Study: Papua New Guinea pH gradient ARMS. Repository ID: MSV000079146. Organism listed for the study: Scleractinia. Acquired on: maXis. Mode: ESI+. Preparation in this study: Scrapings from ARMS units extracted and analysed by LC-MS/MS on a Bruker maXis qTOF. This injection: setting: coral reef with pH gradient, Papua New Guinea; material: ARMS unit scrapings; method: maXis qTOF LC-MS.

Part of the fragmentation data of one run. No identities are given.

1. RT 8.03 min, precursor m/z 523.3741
# m/z|intensità
463.3560|100.0
523.3732|59.1
233.1138|39.1
464.3585|26.3
371.2553|25.4
311.2306|21.8
481.3684|15.9
173.0935|14.8
312.2391|14.4
476.2142|12.5
313.2501|12.4
483.3724|12.2
445.3455|12.0
482.3666|10.5
234.1139|10.1
481.3187|10.1
152.0483|9.9
220.0501|9.6
322.1622|9.1
511.8118|8.3
381.2950|8.1
235.1300|7.9

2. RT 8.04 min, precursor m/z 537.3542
# m/z|intensità
537.3557|100.0
477.3384|13.3
231.1383|11.1
535.3427|9.5
184.0651|6.4
232.1382|6.3
147.1220|5.7
266.1162|5.7
244.1740|5.5
435.2260|5.5
299.1725|5.4
312.1571|5.4
375.2220|5.4
495.3152|5.3
187.1097|5.2
211.1582|5.2
271.1525|5.2
273.1914|5.2
123.0774|5.1
421.1220|5.1
325.1483|5.1
327.1502|5.0

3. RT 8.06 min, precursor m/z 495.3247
# m/z|intensità
125.0969|100.0
220.9364|78.3
219.1857|76.2
343.2373|75.2
452.3344|75.2
343.2052|74.2
122.1012|72.1
245.1543|70.1
261.1623|70.1
248.1548|67.0
493.3208|65.9
215.9801|64.9
203.1354|61.9
170.9996|58.7
205.1514|57.7
211.1430|57.7
224.1517|57.7
293.2024|57.7
95.0822|56.7
427.2494|56.7
184.0757|55.6
321.2588|55.6

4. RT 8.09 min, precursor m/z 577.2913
# m/z|intensità
307.1294|100.0
293.1552|20.3
308.1359|20.3
577.2967|14.2
575.4658|11.3
294.1530|10.5
494.3150|10.5
520.3462|10.2
479.3434|10.1
419.3945|9.8
371.1585|9.5
172.0856|9.1
199.1447|8.9
117.0658|8.5
343.2175|8.5
321.1987|8.2
329.1585|8.2
329.6606|8.2
158.9620|8.1
325.2068|8.1
519.3406|8.1
431.2331|7.8

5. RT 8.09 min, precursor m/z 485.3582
# m/z|intensità
485.3618|100.0
483.3749|66.3
482.3621|35.8
349.2222|24.3
135.1141|17.6
272.2089|14.5
121.0985|13.4
349.2796|13.2
107.0904|13.0
344.8823|13.0
215.1797|12.8
253.1999|12.8
131.0879|12.6
311.2367|12.6
207.1090|12.4
215.1360|11.5
227.1356|11.5
261.1852|11.5
344.2543|11.5
147.1196|11.3
167.0696|11.3
305.1436|11.3

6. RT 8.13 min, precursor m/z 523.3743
# m/z|intensità
463.3550|100.0
147.1160|43.1
464.3580|38.3
161.1320|34.9
483.3409|25.6
191.1790|24.9
215.1759|18.8
216.1849|18.2
480.3569|18.2
217.1949|17.8
119.0871|17.1
233.1907|16.7
313.2473|16.7
207.1753|16.0
133.1011|15.7
483.3737|15.2
175.1467|15.0
135.1171|14.7
213.1631|14.5
201.1639|14.2
187.1461|13.7
121.1003|13.5

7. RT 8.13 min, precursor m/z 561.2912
# m/z|intensità
481.3669|100.0
482.3698|33.9
149.1319|17.9
441.3601|12.7
201.1619|11.4
135.1155|10.6
423.3615|10.1
123.1169|9.8
125.0995|9.6
479.3409|9.4
495.3429|8.6
406.3566|8.5
287.2332|7.8
405.3476|7.6
99.0801|7.5
187.1487|7.5
496.3539|7.5
561.2951|6.6
523.3661|6.3
245.1918|6.2
419.3430|6.2
220.9347|5.9

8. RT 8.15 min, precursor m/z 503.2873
# m/z|intensità
189.1623|100.0
121.1003|85.8
147.1160|59.1
207.1733|57.1
161.1317|50.1
201.1610|47.2
187.1483|46.8
191.1771|44.0
215.1791|41.9
203.1778|39.5
109.1006|38.2
173.1332|32.6
163.1465|32.0
135.1168|31.3
119.0858|30.3
133.1002|28.2
149.1330|28.1
501.3606|27.2
107.0865|26.5
123.1160|25.6
239.0512|23.8
295.0999|23.8

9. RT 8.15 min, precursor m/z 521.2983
# m/z|intensità
147.1172|100.0
463.3562|85.9
133.1006|83.4
191.1775|75.3
483.3481|72.1
163.1484|65.0
135.1160|64.5
187.1472|64.2
519.3073|61.8
161.1319|59.9
201.1611|58.0
423.3586|57.5
119.0842|52.8
189.1618|44.4
217.1929|42.3
355.3038|40.4
109.1015|39.0
145.1020|37.9
207.1721|37.1
149.1318|35.0
460.2769|32.8
164.1497|32.3

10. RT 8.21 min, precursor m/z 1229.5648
# m/z|intensità
593.2770|100.0
594.2846|21.4
624.2725|9.6
593.5330|9.1
591.3241|8.4
595.2807|7.9
540.8929|7.1
639.3495|7.1
1214.7008|7.0
294.9291|6.8
437.1873|6.8
785.3940|6.5
960.4396|6.4
594.1974|6.2
596.3776|6.2
621.2728|6.1
1075.7335|6.1
598.2842|5.9
716.4200|5.9
777.4719|5.9
795.1902|5.9
1208.6602|5.9

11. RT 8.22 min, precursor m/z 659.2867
# m/z|intensità
659.2855|100.0
657.3748|9.9
387.2519|8.8
255.1727|6.5
311.2908|6.1
249.1524|6.0
104.1083|5.7
422.2735|5.4
275.2719|5.4
373.2706|5.4
219.0469|5.3
352.2231|5.3
371.2233|5.3
617.2648|5.3
151.1437|5.1
143.1037|4.8
640.4463|4.8
331.2804|4.8
387.2145|4.8
523.3878|4.8
623.5163|4.8
125.1323|4.7

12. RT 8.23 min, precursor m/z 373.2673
# m/z|intensità
373.2683|100.0
283.1548|10.3
135.1192|9.5
228.0776|9.5
275.1479|8.8
125.0588|8.5
349.2228|8.4
159.0293|7.7
163.9889|7.0
265.1489|6.8
335.2659|6.8
333.1594|6.2
177.0135|6.0
326.1638|5.8
267.1392|5.7
353.2248|5.7
355.2610|5.2
351.2153|4.7
371.0577|4.1
96.9776|3.9
251.1165|3.5

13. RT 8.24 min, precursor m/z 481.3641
# m/z|intensità
481.3644|100.0
329.2435|73.0
479.3510|23.9
330.2481|19.8
327.2275|12.9
311.2312|6.8
201.1257|6.3
461.3372|5.2
191.1085|5.1
463.3747|4.0
328.2336|3.2
462.3659|3.0
348.2794|2.8
192.1090|2.5
479.2857|2.5
405.2484|2.5
235.1531|2.5
329.2920|2.5
258.1496|2.4
367.2575|2.4
175.0746|2.3
229.1191|2.3

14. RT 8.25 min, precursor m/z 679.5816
# m/z|intensità
351.2869|100.0
352.2890|42.6
373.2621|22.8
374.2745|21.2
333.2819|13.6
537.3589|12.9
200.9545|11.0
209.1270|8.7
331.2194|8.7
334.2772|8.7
582.2495|8.7
387.2147|8.5
636.3242|8.5
232.1324|8.4
407.2098|8.4
160.1232|8.2
319.2573|8.2
332.1835|8.2
638.3113|8.2
336.2548|8.0
523.8259|8.0
623.2391|8.0

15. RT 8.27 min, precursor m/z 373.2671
# m/z|intensità
373.2685|100.0
130.9970|18.4
207.1407|17.8
245.0491|17.5
202.8978|17.2
355.2490|15.8
166.1271|14.3
119.0835|13.7
258.1101|13.2
194.1079|12.6
177.0937|12.3
356.2625|12.3
287.1013|11.7
227.0969|10.5
266.9030|7.9
354.2819|7.9
312.1928|7.6
287.8065|5.6

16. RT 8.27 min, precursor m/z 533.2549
# m/z|intensità
533.2590|100.0
515.2452|55.3
516.2532|24.6
500.2403|10.4
505.2668|9.8
517.2824|8.8
313.2557|7.5
505.2112|7.5
262.9284|7.1
506.2879|6.4
448.6986|6.1
517.2521|6.1
516.1216|5.7
257.2412|5.5
486.2032|5.5
311.1353|5.4
487.2658|5.2
239.1348|5.1
239.1563|5.1
297.2314|5.1
488.2415|5.1
254.1892|4.9

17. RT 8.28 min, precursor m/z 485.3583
# m/z|intensità
485.3600|100.0
482.3672|37.0
483.3702|32.4
203.0651|32.2
175.1182|17.0
226.9499|16.5
313.2099|16.0
483.2369|16.0
467.3708|15.4
201.8220|15.2
331.2482|14.7
149.1351|14.2
181.0458|14.2
237.0803|14.2
198.1240|13.9
330.2479|13.9
329.2448|13.7
351.2243|13.7
391.2973|13.7
191.1002|13.4
349.2838|13.2
254.1226|12.9

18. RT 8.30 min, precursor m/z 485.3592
# m/z|intensità
485.3608|100.0
483.3711|47.4
482.3638|44.4
330.2464|36.6
331.2512|28.1
203.0642|22.4
305.2793|18.9
187.0309|14.2
259.1565|13.3
175.1075|12.5
353.8134|11.9
300.1133|11.5
207.1663|10.9
386.2584|10.5
214.1243|10.3
415.2862|10.3
417.3450|10.3
470.3433|10.1
464.3544|9.9
320.2614|9.7
329.2483|9.7
419.2376|9.7

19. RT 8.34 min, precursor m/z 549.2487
# m/z|intensità
549.2476|100.0
521.2536|33.5
479.3514|27.6
503.2395|25.7
477.2231|20.3
522.2586|14.4
327.2295|11.7
480.3576|11.2
389.2127|11.1
504.2513|11.1
523.2611|11.0
477.2744|9.0
483.3849|8.7
277.0732|8.6
436.2600|8.5
173.1350|8.3
204.1521|8.2
299.1963|7.8
174.1026|7.6
350.2319|7.6
196.0782|7.5
336.6635|7.5

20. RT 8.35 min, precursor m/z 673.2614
# m/z|intensità
673.2622|100.0
556.1927|28.8
657.4191|23.1
671.4348|23.1
658.4025|21.3
671.3952|20.8
491.2879|20.2
282.0746|19.3
311.1063|18.4
593.2665|18.4
262.9115|16.7
356.9041|16.7
430.8936|16.4
171.1115|16.1
205.0459|16.1
293.2262|15.8
123.0795|15.6
643.2505|15.3
387.1656|15.0
588.2215|15.0
336.9338|14.7
348.1456|14.7

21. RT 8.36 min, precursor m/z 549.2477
# m/z|intensità
549.2487|100.0
521.2545|38.4
503.2377|29.2
476.2157|26.6
504.2523|26.6
477.2157|24.2
481.3677|20.3
306.1737|20.0
522.2502|19.6
389.2173|18.8
133.1031|17.6
327.0966|17.4
483.2453|17.2
479.3483|16.9
262.9379|16.7
520.2096|15.9
115.9617|15.7
180.9894|15.0
200.9522|14.7
220.9458|14.5
331.0896|14.5
404.4923|14.5

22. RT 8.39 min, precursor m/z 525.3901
# m/z|intensità
525.3926|100.0
463.3581|30.9
464.3616|30.8
465.3729|28.8
466.3763|17.4
327.2209|7.0
467.3697|6.6
311.2359|5.3
523.3866|4.7
196.0593|4.6
322.2236|4.4
312.2451|4.4
189.0670|4.2
447.3649|4.0
287.1452|3.8
158.9633|3.6
109.1015|3.5
251.1050|3.4
460.2513|3.4
522.4192|3.4
177.0911|3.3
455.1039|3.3

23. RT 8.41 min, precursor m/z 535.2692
# m/z|intensità
535.2697|100.0
533.2531|4.9
507.2708|4.4
451.4251|3.3
205.0803|2.9
209.1415|2.9
514.1646|2.9
533.4256|2.7
180.0906|2.6
325.2235|2.6
327.2365|2.5
287.1310|2.5
493.7351|2.4
428.2993|2.4
433.2560|2.4
467.3650|2.4
509.2935|2.4
429.3832|2.3
448.2121|2.3
487.3086|2.3
420.1913|2.3
507.5120|2.3

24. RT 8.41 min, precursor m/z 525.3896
# m/z|intensità
525.3912|100.0
465.3691|57.4
463.3538|41.3
466.3716|19.7
464.3568|12.3
389.3384|6.8
179.1491|6.2
205.0945|6.2
155.1338|6.1
356.2279|6.0
175.0415|5.9
481.2951|5.4
523.3616|5.4
347.3219|5.3
173.1351|5.2
231.0724|5.2
311.2315|5.2
163.0781|5.1
239.0142|5.1
481.3123|5.1
147.1171|5.1
220.1061|5.0

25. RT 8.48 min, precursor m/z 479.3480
# m/z|intensità
479.3488|100.0
327.2248|55.5
328.2308|42.0
477.3359|39.1
313.2486|19.5
355.2646|19.0
152.0579|14.3
241.1108|12.4
329.2483|12.0
109.1011|11.8
277.1493|11.6
243.1361|11.4
135.0824|11.0
149.1322|10.3
439.3039|10.1
201.1603|9.9
413.2924|9.9
421.2236|9.7
463.3762|9.5
477.2691|9.5
172.0589|9.3
193.1187|9.3

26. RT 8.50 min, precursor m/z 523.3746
# m/z|intensità
463.3558|100.0
523.3782|65.5
191.1001|37.7
465.3603|30.3
355.2596|30.1
464.3539|29.8
135.1172|26.1
187.0988|19.0
379.2826|18.5
461.3418|17.5
144.0890|16.7
316.2386|16.5
216.9230|16.3
227.9580|16.3
254.1824|15.5
133.1016|15.3
356.2769|14.8
189.1570|14.5
233.1967|14.5
215.1709|13.5
439.3211|13.0
311.2295|12.6

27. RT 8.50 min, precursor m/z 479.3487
# m/z|intensità
479.3478|100.0
327.2308|43.3
395.2432|24.1
441.3318|20.1
173.0907|18.6
476.3223|16.5
477.3351|15.2
149.1299|14.0
412.2860|13.5
371.2541|12.3
437.0007|12.0
258.1523|11.0
314.2033|10.8
420.4239|10.8
150.1182|10.6
325.1626|10.6
422.3563|10.6
435.3049|10.6
175.1179|10.4
355.2580|10.4
391.2848|10.4
393.2806|10.4

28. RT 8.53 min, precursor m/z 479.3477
# m/z|intensità
479.3491|100.0
327.2290|45.0
477.3330|28.3
325.2178|16.4
328.2249|16.0
329.2333|14.4
173.0869|12.7
356.2587|12.7
302.2065|12.3
247.0438|12.1
137.1329|11.9
209.1160|11.7
208.1157|11.3
393.2761|11.3
158.9622|11.1
217.0818|10.5
244.1402|10.3
172.0609|10.1
330.2502|10.1
405.2774|10.1
313.2449|9.7
161.0946|9.6

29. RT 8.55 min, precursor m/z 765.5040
# m/z|intensità
765.5042|100.0
763.5920|22.1
692.8413|16.5
226.9530|15.5
217.1048|14.3
497.3648|12.1
495.3417|11.3
430.9158|11.1
257.1265|9.8
597.4067|9.8
184.0709|9.4
352.8863|9.4
255.1390|9.3
370.2626|9.3
200.9579|9.1
210.0036|9.1
317.2205|9.1
359.2214|8.9
479.3688|8.9
394.3308|8.6
561.1840|8.4
570.4050|8.4

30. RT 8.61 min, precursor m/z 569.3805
# m/z|intensità
569.3824|100.0
226.9501|90.6
509.3614|53.8
158.9646|36.2
566.2938|27.4
567.2887|23.8
331.2010|23.1
167.1413|22.2
363.8555|21.2
302.0256|20.5
298.0475|19.9
510.3740|19.9
173.0197|19.2
539.2973|18.9
416.3201|18.2
105.0712|17.9
407.2176|17.9
471.3441|17.9
231.1325|17.3
339.1328|17.3
501.3565|17.3
279.1906|16.9

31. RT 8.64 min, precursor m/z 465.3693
# m/z|intensità
465.3700|100.0
313.2448|53.1
175.1109|16.6
149.1348|16.1
314.2590|15.6
406.3271|13.5
244.1771|13.3
447.3540|13.3
463.3596|13.3
212.9550|13.0
107.0860|12.8
194.9348|12.6
107.9682|12.1
177.0828|11.8
307.3097|11.4
381.3106|11.4
261.8770|10.7
276.1699|10.7
341.1557|10.7
155.0123|10.0
158.9620|10.0
337.2631|10.0

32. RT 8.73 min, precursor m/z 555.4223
# m/z|intensità
555.4183|100.0
353.2405|27.3
200.9460|26.4
493.2709|21.3
315.1883|19.2
95.0900|18.6
484.3477|17.4
487.3570|16.8
255.1828|16.5
393.1884|16.5
485.3381|16.5
489.2656|16.5
524.4139|15.9
494.3544|15.6
158.9654|15.3
273.1157|15.3
128.9525|15.0
142.9375|14.1
90.9768|12.9
267.0942|12.9
537.3724|12.3
227.1983|12.0

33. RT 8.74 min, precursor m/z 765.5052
# m/z|intensità
495.3479|100.0
765.5056|85.5
497.3659|42.3
226.9500|21.3
496.3443|18.0
699.4980|16.6
327.2202|15.9
404.9164|15.0
200.9518|14.7
174.9389|14.3
409.3419|14.3
654.8571|14.0
109.0639|13.8
355.1924|13.8
372.0255|13.8
220.9308|13.5
498.3763|12.9
561.3710|12.9
263.1204|12.6
377.2967|12.4
479.3459|12.4
488.8963|12.4

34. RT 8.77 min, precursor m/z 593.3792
# m/z|intensità
525.3888|100.0
526.3933|24.0
367.0713|14.8
527.3972|7.2
193.0803|5.9
409.3456|5.9
465.3825|5.8
159.1176|5.5
217.1988|5.5
289.2259|5.4
323.0882|5.4
342.2852|5.4
207.9920|5.3
591.4103|5.3
591.8674|5.3
162.9944|5.1
235.2052|5.1
433.4179|5.1
316.2387|5.0
525.4722|5.0
409.1805|4.9
266.2429|4.8

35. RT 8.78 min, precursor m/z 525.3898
# m/z|intensità
525.3943|100.0
465.3701|36.6
466.3750|9.1
447.3688|5.0
467.3696|4.8
523.4084|3.8
159.1154|3.0
252.8710|3.0
378.4178|2.9
442.7157|2.9
455.0955|2.8
149.1375|2.8
466.2095|2.5
235.1355|2.5
507.3800|2.5
449.3693|2.4
466.4330|2.4
483.3873|2.4
158.9698|2.3
472.0892|2.3
205.1948|2.2
466.9876|2.2

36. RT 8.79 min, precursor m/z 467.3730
# m/z|intensità
467.3703|100.0
121.1012|25.3
122.1038|17.7
119.0879|17.2
227.2679|16.9
465.2689|16.9
465.3564|16.1
105.0674|15.9
181.0137|14.8
126.0897|14.5
408.2478|14.0
175.1104|13.7
217.1992|13.7
387.3705|13.2
424.3229|13.2
203.1779|12.9
245.1021|12.9
191.1167|12.6
407.3556|11.3
215.0954|10.8
324.1915|10.5
329.2385|10.5

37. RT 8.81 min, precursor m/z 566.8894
# m/z|intensità
226.9498|100.0
158.9642|59.5
461.3582|19.8
132.0516|18.1
221.1355|18.1
525.3796|18.1
391.2229|17.0
251.0327|16.7
385.1921|16.7
219.1335|16.4
373.2596|16.1
226.9861|15.8
463.3602|15.5
526.3856|15.5
209.9142|14.4
291.2507|14.1
400.2693|14.1
489.2495|14.1
121.1075|13.5
279.2151|12.9
225.0235|12.4
227.9586|12.4

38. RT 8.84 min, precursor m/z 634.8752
# m/z|intensità
226.9485|100.0
498.9103|28.5
430.9190|23.0
336.2630|16.9
323.3678|14.7
362.9303|14.1
323.2676|13.2
601.2323|13.2
158.9645|13.0
559.2001|11.8
341.2456|11.6
633.3646|11.4
294.9329|11.2
632.4211|11.2
601.9378|11.0
192.9175|10.6
265.1015|10.4
295.9426|10.4
633.2518|10.4
432.9243|10.2
257.2220|10.0
517.2073|10.0

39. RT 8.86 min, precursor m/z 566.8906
# m/z|intensità
226.9497|100.0
294.9388|34.2
362.9360|15.4
430.9129|10.6
363.9158|9.6
158.9592|9.3
251.1870|9.1
506.4064|9.0
117.0939|8.8
532.8539|8.8
197.1336|8.2
411.3015|8.0
420.2126|8.0
526.3493|7.9
363.2875|7.7
233.0891|7.5
443.2812|7.5
257.1168|7.4
272.1797|7.4
525.4059|7.2
277.1734|7.1
129.0545|6.7

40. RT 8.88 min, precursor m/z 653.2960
# m/z|intensità
566.2884|100.0
653.2973|71.7
567.2889|36.6
565.2817|25.8
489.3008|23.0
226.9505|18.4
593.2692|17.5
622.2557|15.9
562.2512|11.6
345.2319|11.4
331.2632|11.0
568.2975|10.3
250.1689|10.2
491.3416|9.9
179.1786|9.7
464.8859|9.7
174.9547|9.5
536.3353|9.5
621.3831|9.4
430.9180|9.2
479.2502|9.2
637.4199|9.2

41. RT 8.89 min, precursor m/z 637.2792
# m/z|intensità
637.2790|100.0
226.9498|93.9
164.9190|46.8
158.9647|31.0
204.0898|19.5
435.1765|19.5
365.1215|18.2
619.2791|17.9
95.0843|17.6
362.2256|16.4
579.3220|16.4
213.1265|16.1
165.0922|15.8
635.1718|15.5
353.2483|15.2
451.0957|15.2
475.3198|15.2
191.1109|14.9
362.9200|14.9
315.1467|14.6
472.3523|14.6
515.0861|14.6

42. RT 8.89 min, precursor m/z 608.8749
# m/z|intensità
200.9518|100.0
607.2908|42.2
336.9256|29.1
293.1495|24.6
450.2971|24.3
226.9545|23.6
606.3021|22.7
288.9146|22.4
606.3836|21.7
255.1353|19.5
311.1875|17.6
226.1438|17.2
589.3234|16.9
249.1563|16.3
547.2676|16.3
342.1454|15.6
348.2055|15.6
349.2164|14.7
605.2693|14.4
153.1300|13.7
346.1475|13.7
325.1269|13.4

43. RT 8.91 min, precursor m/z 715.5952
# m/z|intensità
715.5966|100.0
411.3583|26.4
675.2516|24.0
157.0629|17.6
219.2090|16.6
226.9520|15.9
352.2777|15.7
304.1562|14.7
367.3180|14.7
275.1218|14.5
316.1353|14.0
200.9483|13.8
378.9312|13.8
243.9414|13.5
365.3144|13.3
370.2876|13.1
318.1910|12.8
655.4055|12.4
593.2368|12.1
343.2571|11.9
447.2141|11.6
663.5059|11.6

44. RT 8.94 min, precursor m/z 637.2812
# m/z|intensità
226.9503|100.0
637.2792|84.9
517.3306|54.8
158.9625|31.1
329.1001|24.4
368.8647|23.7
201.0982|23.1
635.4230|22.1
634.3853|20.2
430.9389|19.6
453.2150|19.6
533.3289|18.9
492.4353|18.6
147.1145|18.3
294.9509|18.3
417.2993|17.9
131.0864|17.3
602.3558|16.3
618.4337|16.3
201.0474|16.0
578.3920|15.7
518.3401|14.7

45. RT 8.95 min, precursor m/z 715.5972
# m/z|intensità
715.5982|100.0
352.2896|18.4
226.9524|14.6
378.9173|14.3
243.9351|14.1
242.9352|13.1
696.4549|13.1
573.2697|12.7
158.9673|12.4
315.1254|12.2
111.0453|12.0
445.2527|12.0
453.2928|11.8
598.8365|11.8
645.4248|11.8
392.1285|11.6
306.8952|11.4
509.2183|11.4
203.1785|11.2
310.9243|11.0
359.1458|10.8
572.4457|10.8

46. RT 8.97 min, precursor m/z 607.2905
# m/z|intensità
607.2939|100.0
200.9505|20.9
547.2791|7.4
576.2743|4.1
447.2794|3.9
295.0944|3.8
265.9622|3.7
313.1045|3.6
291.1487|3.2
341.2292|3.2
466.2183|3.0
548.2794|3.0
260.0804|3.0
308.1763|3.0
604.4457|3.0
297.1835|2.9
423.1144|2.9
235.0349|2.8
329.2422|2.8
409.2781|2.8
462.2263|2.8
541.3356|2.8

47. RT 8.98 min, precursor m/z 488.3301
# m/z|intensità
226.9599|100.0
171.0444|98.5
479.8483|97.0
304.2028|92.4
453.3015|89.4
200.9466|86.3
205.0894|83.3
419.3566|80.3
419.2914|78.8
427.2057|75.8
421.2253|71.2
231.1760|69.7
473.3746|69.7
486.3308|68.2
486.2606|63.6
329.2278|62.1
377.2071|62.1
315.2528|60.6
447.3383|60.6
443.3401|59.1
445.3538|59.1
464.3638|59.1

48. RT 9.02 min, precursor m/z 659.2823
# m/z|intensità
659.2822|100.0
347.2596|31.7
369.2426|20.0
371.2462|14.8
226.9480|14.3
639.4468|13.8
628.2529|13.4
657.4763|11.7
377.2066|11.4
259.1309|11.0
149.1277|10.7
333.2129|10.7
465.2170|10.7
629.2684|10.7
587.2675|10.4
320.8708|10.2
362.9229|10.2
544.9844|10.0
283.0152|9.8
309.1443|9.7
250.9188|9.5
656.3200|9.5

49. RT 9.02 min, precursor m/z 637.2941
# m/z|intensità
637.2881|100.0
226.9518|71.6
605.2883|42.0
158.9645|40.3
635.2442|23.0
545.2543|20.9
515.3484|20.3
635.1517|18.6
517.3306|17.3
607.2791|16.7
635.3053|16.7
499.3279|14.8
294.9361|14.6
634.1320|14.4
362.9346|14.2
261.1693|14.0
295.1042|13.1
371.2469|13.1
347.0777|12.5
518.3245|12.3
205.1234|12.1
189.0888|11.9

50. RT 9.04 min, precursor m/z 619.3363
# m/z|intensità
619.3427|100.0
277.2110|27.8
293.1478|27.2
617.4866|25.5
200.9544|23.8
553.4547|21.4
349.1883|19.7
353.2051|17.1
463.3477|17.1
317.2133|16.8
434.3721|16.2
445.2989|16.2
216.9939|15.9
242.9476|15.6
160.1186|15.1
329.2493|15.1
142.0754|14.8
289.1516|14.2
546.3517|14.2
564.2850|14.2
107.0904|13.9
537.3315|13.9

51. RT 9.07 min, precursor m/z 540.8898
# m/z|intensità
200.9509|100.0
336.9254|53.4
265.9594|26.7
538.3549|23.6
404.9115|22.8
309.1441|19.4
337.9909|17.3
334.9682|17.0
539.3732|17.0
263.1844|16.5
151.0414|16.0
403.2921|15.4
294.9365|14.7
258.1481|14.4
252.8769|13.4
255.2751|12.8
435.2844|12.6
514.8918|12.6
158.9670|12.3
268.9385|11.8
539.2891|11.8
226.9527|11.5

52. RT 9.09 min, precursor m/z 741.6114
# m/z|intensità
741.6113|100.0
380.3100|17.8
472.9054|16.7
404.9126|15.7
336.9294|14.6
333.2650|10.9
200.9506|10.2
121.1004|9.7
266.9670|9.5
97.0679|9.4
475.3188|9.2
173.1323|8.7
294.9462|8.5
467.0504|8.5
158.9592|8.2
439.4080|8.2
673.3853|8.2
315.1278|8.0
381.3356|8.0
177.1593|7.9
355.2478|7.5
399.3085|7.5

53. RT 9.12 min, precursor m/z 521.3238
# m/z|intensità
521.3257|100.0
142.9395|41.2
451.2487|19.0
385.1750|18.8
385.2453|16.5
242.2184|15.9
463.2006|15.3
394.3175|14.8
449.2159|13.9
518.3333|12.8
519.0358|12.8
144.9358|11.9
266.0996|11.6
255.2112|11.4
456.3387|11.1
226.9522|10.8
216.9199|9.9
519.2626|9.9
519.3850|9.9
241.1015|9.4
252.8797|9.4
315.1350|8.5

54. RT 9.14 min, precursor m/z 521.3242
# m/z|intensità
521.3232|100.0
142.9364|36.2
451.2589|12.6
226.9481|11.3
144.9428|10.1
394.1511|9.8
171.0774|9.6
411.2513|9.6
147.1216|9.4
452.3252|9.4
489.8062|8.6
351.2900|8.4
200.9542|8.1
191.1489|7.9
426.9033|7.9
452.2744|7.9
158.9741|7.7
458.3470|7.6
518.8267|7.6
265.2170|7.2
519.4071|7.2
181.0182|6.9

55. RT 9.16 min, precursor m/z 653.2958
# m/z|intensità
653.2961|100.0
579.2581|53.1
594.2830|30.2
535.2702|29.5
621.2700|21.6
595.2863|18.1
480.2505|12.7
226.9497|12.5
580.2642|11.6
158.9626|11.4
622.2633|10.9
624.2815|9.7
651.2967|8.8
377.2078|8.6
593.2509|8.6
536.2880|8.4
381.2627|7.9
235.1190|7.5
246.9488|7.5
310.9232|7.5
351.2300|7.4
184.1725|7.1

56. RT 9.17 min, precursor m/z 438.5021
# m/z|intensità
438.5024|100.0
255.1121|7.9
214.2442|7.7
158.9615|6.8
132.9855|6.4
158.0119|6.3
371.2492|6.2
203.1803|5.6
394.2852|5.4
123.1124|5.2
186.2179|5.2
322.2506|4.9
107.9669|4.6
239.0228|4.5
242.2823|4.5
351.2151|4.4
385.2406|4.3
135.1168|4.2
355.0635|4.2
125.0944|4.1
369.2502|4.1
170.0117|3.7

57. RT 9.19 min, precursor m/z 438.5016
# m/z|intensità
438.5014|100.0
212.2350|11.5
383.2321|10.7
183.1129|10.2
371.1615|10.2
137.0974|10.0
371.2151|9.8
173.0825|8.7
174.9534|8.7
303.1888|8.5
322.1403|8.1
275.2705|8.0
189.1703|7.8
181.1522|7.6
187.2237|7.0
291.1543|7.0
217.0400|6.9
228.0898|6.9
257.1924|6.9
375.2753|6.9
420.2600|6.9
121.0654|6.7

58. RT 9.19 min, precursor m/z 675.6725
# m/z|intensità
200.9544|100.0
336.9253|68.9
338.3415|37.6
404.9275|27.3
200.9774|21.3
339.3609|21.3
673.5015|21.3
349.2379|19.1
373.2233|19.1
220.9392|18.2
265.9618|18.2
239.9625|17.9
643.2501|17.9
254.2422|17.6
315.1419|17.6
321.3131|17.2
153.1272|16.6
226.9497|16.3
342.2072|16.0
521.3278|16.0
637.2665|16.0
554.2722|15.7

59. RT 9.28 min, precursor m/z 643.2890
# m/z|intensità
643.2913|100.0
339.1916|18.7
300.9097|16.9
477.3519|16.1
161.1320|15.9
217.1164|15.4
373.2274|15.1
165.0945|14.9
421.8898|14.9
641.5659|14.9
362.9414|14.6
361.2259|14.4
438.2618|14.1
277.1826|13.8
148.1205|13.3
243.9406|13.3
264.9355|13.1
369.8976|13.1
385.2298|12.8
387.2440|12.8
166.9151|12.6
174.0580|12.6

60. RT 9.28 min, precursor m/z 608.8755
# m/z|intensità
200.9510|100.0
336.9295|31.0
129.9850|13.2
148.9548|11.4
242.9382|11.4
367.0820|11.2
226.9549|10.9
197.9722|10.7
150.1279|10.5
341.1517|10.5
540.8748|10.2
269.9509|9.8
327.2255|9.8
268.9447|9.1
455.4253|9.1
607.2835|9.1
158.9716|8.7
460.2415|8.6
200.9939|8.4
606.3975|8.4
409.2847|7.8
530.2634|7.7

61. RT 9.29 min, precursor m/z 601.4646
# m/z|intensità
601.4607|100.0
362.9338|12.9
521.3151|12.8
226.9453|10.7
523.2977|9.1
210.1009|8.4
341.1995|8.1
190.9181|7.8
459.4477|7.8
309.2207|7.5
544.4399|7.5
442.3795|7.4
537.4229|7.4
357.2727|7.3
485.3948|7.3
533.5084|7.3
107.0839|6.7
180.0184|6.7
293.1615|6.7
296.1233|6.7
344.1283|6.7
523.4069|6.7

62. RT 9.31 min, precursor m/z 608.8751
# m/z|intensità
200.9518|100.0
336.9268|45.2
404.9109|33.4
265.9583|23.3
472.9023|19.3
576.3311|17.7
153.0904|16.8
575.4237|16.0
226.9541|15.8
256.2104|15.2
317.2122|15.2
343.2390|14.4
197.9834|14.2
211.0915|14.2
171.1115|13.9
353.1804|13.1
377.1361|13.1
323.8680|12.8
338.9753|12.6
405.9336|12.6
607.2896|12.3
606.4708|12.0

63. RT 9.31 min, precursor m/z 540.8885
# m/z|intensità
200.9497|100.0
484.3755|18.2
211.1464|17.5
226.9520|16.3
129.9850|15.8
310.9378|14.1
237.1715|13.1
174.9466|12.6
222.1212|12.2
473.3555|12.2
201.9543|11.9
338.3710|11.9
538.5859|11.7
159.9620|11.2
453.2151|10.9
507.3636|10.9
201.1716|10.7
238.1165|10.7
538.3314|10.7
271.2702|9.7
242.9375|9.2
264.1133|9.0
